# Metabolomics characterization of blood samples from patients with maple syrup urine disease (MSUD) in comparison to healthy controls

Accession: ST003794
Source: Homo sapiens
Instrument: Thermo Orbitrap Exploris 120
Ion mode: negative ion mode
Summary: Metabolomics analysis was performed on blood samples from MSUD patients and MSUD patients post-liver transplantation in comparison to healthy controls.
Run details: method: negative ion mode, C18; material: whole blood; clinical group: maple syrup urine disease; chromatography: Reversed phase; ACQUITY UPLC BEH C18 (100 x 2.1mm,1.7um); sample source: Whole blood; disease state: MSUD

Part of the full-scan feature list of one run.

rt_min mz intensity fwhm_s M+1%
3.63 161.9136 2.6e5 4 -
3.63 246.0453 2.2e5 4 -
3.63 142.9249 1.7e5 14 -
3.63 216.0540 1.3e5 4 -
3.63 245.0489 9.4e4 4 -
3.63 189.0191 7.7e4 3 -
3.63 191.0346 6.6e4 2 -
3.63 175.9513 6.4e4 4 -
3.63 158.0122 5.3e4 3 -
3.63 119.0329 4.2e5 5 -
3.63 247.0417 2.5e5 3 -
3.63 177.0554 2.4e5 2 -
3.63 173.9548 1.3e5 5 -
3.63 156.9447 1.0e5 5 -
3.63 87.0088 7.8e4 4 -
3.63 147.9465 7.2e4 14 -
3.63 162.9335 7.2e4 1 -
3.63 114.9493 7.2e4 4 -
3.63 215.0420 6.9e4 3 -
3.63 230.8694 6.8e4 4 -
3.63 291.0486 4.9e4 3 -
3.63 209.0044 4.7e4 4 -
3.64 216.0384 4.8e5 4 -
3.64 204.9425 4.6e5 22 -
3.64 276.0538 4.6e5 3 -
3.64 161.9357 3.1e5 8 -
3.64 275.0574 2.7e5 4 -
3.64 201.0421 2.2e5 3 -
3.64 118.0365 1.9e5 5 -
3.64 320.0608 1.2e5 3 -
3.64 144.0329 9.9e4 2 -
3.64 243.8993 9.6e4 2 -
3.64 321.0571 7.6e4 3 -
3.64 230.0541 7.1e4 6 -
3.64 132.9235 6.3e4 6 -
3.64 306.0452 7.0e5 3 -
3.64 307.0414 3.6e5 3 -
3.64 277.0501 2.6e5 4 -
3.64 195.0268 2.5e5 4 -
3.64 194.0304 2.3e5 4 -
3.64 304.0524 2.2e5 3 -
3.64 176.0591 2.0e5 4 -
3.64 165.0383 2.0e5 4 -
3.64 176.0199 1.6e5 5 -
3.64 193.0310 1.1e5 5 -
3.64 319.0644 1.0e5 3 -
3.64 205.0504 1.0e5 4 -
3.64 274.0611 9.9e4 4 -
3.64 244.9545 9.4e4 4 -
3.64 220.0353 8.0e4 4 -
3.64 221.0316 7.7e4 3 -
3.64 121.0312 6.9e4 4 -
3.64 264.0424 6.5e4 3 -
3.64 243.9581 6.4e4 4 -
3.64 188.0227 5.4e4 4 -
3.64 303.0561 5.4e4 3 -
3.64 290.0523 5.3e4 3 -
3.65 260.0454 5.4e5 3 -
3.65 305.0488 4.9e5 3 -
3.65 103.0245 2.9e5 5 -
3.65 190.0748 1.9e5 3 -
3.65 145.0293 1.6e5 9 -
3.65 164.0420 1.1e5 4 -
3.65 192.0347 9.3e4 6 -
3.65 259.0491 8.9e4 3 -
3.65 204.0540 8.7e4 3 -
3.65 193.0340 8.1e4 4 -
3.65 158.0486 6.9e4 4 -
3.65 107.0215 6.5e4 6 -
3.65 265.0388 5.3e4 3 -
3.65 133.0093 5.2e4 6 -
3.65 190.0384 4.6e4 2 -
3.65 189.0785 4.5e4 3 -
3.65 80.9168 6.9e5 2 -
3.65 191.0711 2.7e5 4 -
3.65 203.9461 2.3e5 22 -
3.65 177.0163 1.6e5 5 -
3.65 364.8587 7.9e4 2 -
3.65 288.0345 6.9e4 3 -
3.65 191.0348 5.1e4 3 -
3.65 316.9790 4.9e4 12 -
3.65 380.8324 4.7e4 2 -
3.66 220.0268 6.0e5 4 -
3.66 264.0338 1.7e5 3 -
3.66 282.8556 1.0e5 3 -
3.66 150.0235 9.7e4 7 -
3.66 114.9363 9.3e4 4 -
3.66 238.0374 9.2e4 3 -
3.66 298.8296 6.7e4 3 -
3.66 287.0382 5.1e4 3 -
3.66 230.9388 5.0e4 11 -
3.66 96.9601 7.6e5 1 -
3.66 221.0232 4.8e5 4 -
3.66 260.8736 4.1e5 3 -
3.66 231.0504 3.0e5 6 -
3.66 151.0199 1.5e5 6 -
3.66 265.0301 1.4e5 2 -
3.66 234.0424 1.1e5 4 -
3.66 481.2469 7.4e4 4 53
3.66 246.0624 5.9e4 5 -
